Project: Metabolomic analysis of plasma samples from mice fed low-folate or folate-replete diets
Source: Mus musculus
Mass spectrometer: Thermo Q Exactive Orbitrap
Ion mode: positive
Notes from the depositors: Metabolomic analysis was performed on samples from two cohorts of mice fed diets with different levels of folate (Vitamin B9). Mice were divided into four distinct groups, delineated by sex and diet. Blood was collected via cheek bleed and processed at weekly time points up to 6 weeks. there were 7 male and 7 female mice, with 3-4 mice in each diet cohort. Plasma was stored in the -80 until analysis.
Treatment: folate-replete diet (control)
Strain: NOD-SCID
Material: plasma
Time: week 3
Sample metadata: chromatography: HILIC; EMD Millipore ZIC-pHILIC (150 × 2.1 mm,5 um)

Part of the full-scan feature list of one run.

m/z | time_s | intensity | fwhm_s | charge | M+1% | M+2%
304.175 | 441 | 2.5e5 | 19 | - | - | -
873.565 | 441 | 2.4e5 | 25 | - | - | -
81.045 | 441 | 1.2e5 | 36 | - | - | -
136.062 | 441 | 1.1e5 | 21 | - | - | -
277.089 | 441 | 9.4e4 | 9 | - | - | -
322.054 | 442 | 3.3e5 | 15 | - | - | -
781.253 | 442 | 2.2e5 | 27 | - | - | -
876.551 | 442 | 1.9e5 | 8 | - | - | -
100.039 | 442 | 8.7e4 | 7 | - | - | -
781.504 | 444 | 3.2e5 | 19 | - | - | -
781.879 | 444 | 2.9e5 | 7 | - | - | -
812.672 | 444 | 1.7e5 | 6 | - | - | -
99.222 | 444 | 1.4e5 | 25 | - | - | -
98.984 | 444 | 1.2e5 | 7 | - | - | -
128.954 | 444 | 1.2e5 | 8 | - | - | -
175.090 | 444 | 1.1e5 | 12 | - | - | -
927.908 | 445 | 3.5e5 | 23 | - | - | -
155.010 | 445 | 3.1e5 | 14 | - | - | -
116.064 | 445 | 2.7e5 | 14 | - | - | -
971.254 | 445 | 2.5e5 | 11 | - | - | -
116.079 | 445 | 2.4e5 | 12 | - | - | -
963.916 | 445 | 2.0e5 | 7 | - | - | -
876.661 | 445 | 2.0e5 | 19 | - | - | -
107.594 | 445 | 1.3e5 | 14 | - | - | -
962.358 | 445 | 1.2e5 | 8 | - | - | -
834.716 | 446 | 8.4e5 | 31 | - | - | -
873.135 | 446 | 6.1e5 | 20 | - | - | -
731.238 | 446 | 1.4e5 | 8 | - | - | -
87.510 | 446 | 1.3e5 | 13 | - | - | -
125.107 | 446 | 1.2e5 | 12 | - | - | -
99.238 | 446 | 9.6e4 | 15 | - | - | -
107.644 | 446 | 9.6e4 | 12 | - | - | -
116.037 | 447 | 9.9e5 | 12 | - | - | -
327.158 | 447 | 8.9e5 | 17 | - | - | -
160.035 | 447 | 6.5e5 | 12 | - | - | -
781.629 | 447 | 3.3e5 | 26 | - | - | -
333.172 | 447 | 3.0e5 | 14 | - | - | -
225.033 | 447 | 2.2e5 | 9 | - | - | -
911.184 | 447 | 2.1e5 | 11 | - | - | -
278.123 | 447 | 2.0e5 | 18 | - | - | -
116.056 | 447 | 2.0e5 | 9 | - | - | -
764.119 | 447 | 1.8e5 | 14 | - | - | -
144.102 | 447 | 1.7e5 | 30 | - | - | -
332.145 | 447 | 1.4e5 | 14 | - | - | -
177.087 | 447 | 1.1e5 | 8 | - | - | -
121.087 | 448 | 4.6e5 | 9 | - | - | -
157.097 | 448 | 4.2e5 | 12 | - | - | -
221.017 | 448 | 3.9e5 | 11 | - | - | -
910.934 | 448 | 3.5e5 | 9 | - | - | -
138.053 | 448 | 3.4e5 | 9 | - | - | -
835.218 | 448 | 2.8e5 | 11 | - | - | -
166.048 | 448 | 1.7e5 | 9 | - | - | -
416.028 | 448 | 1.4e5 | 13 | - | - | -
506.348 | 448 | 1.1e5 | 6 | - | - | -
205.086 | 448 | 1.1e5 | 18 | - | - | -
219.019 | 450 | 6.6e5 | 13 | - | - | -
74.072 | 450 | 1.5e5 | 9 | - | - | -
231.134 | 450 | 1.3e5 | 14 | - | - | -
190.050 | 450 | 1.0e5 | 12 | - | - | -
122.089 | 451 | 4.3e5 | 9 | - | - | -
966.802 | 451 | 3.4e5 | 17 | - | - | -
895.577 | 451 | 2.7e5 | 15 | - | - | -
194.048 | 451 | 2.5e5 | 11 | - | - | -
217.118 | 451 | 2.3e5 | 27 | - | - | -
241.155 | 452 | 3.9e5 | 17 | - | - | -
784.133 | 452 | 3.8e5 | 11 | - | - | -
963.469 | 452 | 3.5e5 | 4 | - | - | -
498.281 | 452 | 3.2e5 | 8 | - | - | -
224.113 | 452 | 2.7e5 | 18 | - | - | -
371.122 | 452 | 1.8e5 | 9 | - | - | -
794.482 | 452 | 1.5e5 | 11 | - | - | -
90.066 | 452 | 1.4e5 | 12 | - | - | -
328.162 | 452 | 1.3e5 | 12 | - | - | -
107.817 | 452 | 1.2e5 | 15 | - | - | -
811.665 | 452 | 1.1e5 | 8 | - | - | -
434.038 | 452 | 9.6e4 | 9 | - | - | -
107.656 | 452 | 9.4e4 | 11 | - | - | -
231.143 | 452 | 8.7e4 | 6 | - | - | -
116.105 | 453 | 7.7e5 | 12 | - | - | -
107.583 | 453 | 1.2e5 | 7 | - | - | -
217.155 | 454 | 4.3e5 | 12 | - | - | -
784.258 | 454 | 2.0e5 | 8 | - | - | -
107.644 | 454 | 1.4e5 | 17 | - | - | -
781.754 | 456 | 3.1e5 | 6 | - | - | -
962.798 | 456 | 2.6e5 | 17 | - | - | -
981.702 | 456 | 2.1e5 | 11 | - | - | -
143.082 | 456 | 1.9e5 | 14 | - | - | -
107.830 | 456 | 1.3e5 | 19 | - | - | -
892.573 | 457 | 4.8e5 | 12 | - | - | -
876.883 | 457 | 2.8e5 | 7 | - | - | -
211.105 | 457 | 2.6e5 | 11 | - | - | -
126.091 | 457 | 1.9e5 | 15 | - | - | -
834.316 | 457 | 1.7e5 | 6 | - | - | -
171.138 | 457 | 1.1e5 | 8 | - | - | -
122.081 | 458 | 5.7e5 | 11 | - | - | -
969.475 | 458 | 4.0e5 | 8 | - | - | -
107.595 | 458 | 1.9e5 | 30 | - | - | -
84.081 | 458 | 1.4e5 | 9 | - | - | -
948.465 | 459 | 2.6e5 | 9 | - | - | -
860.723 | 459 | 2.5e5 | 18 | - | - | -
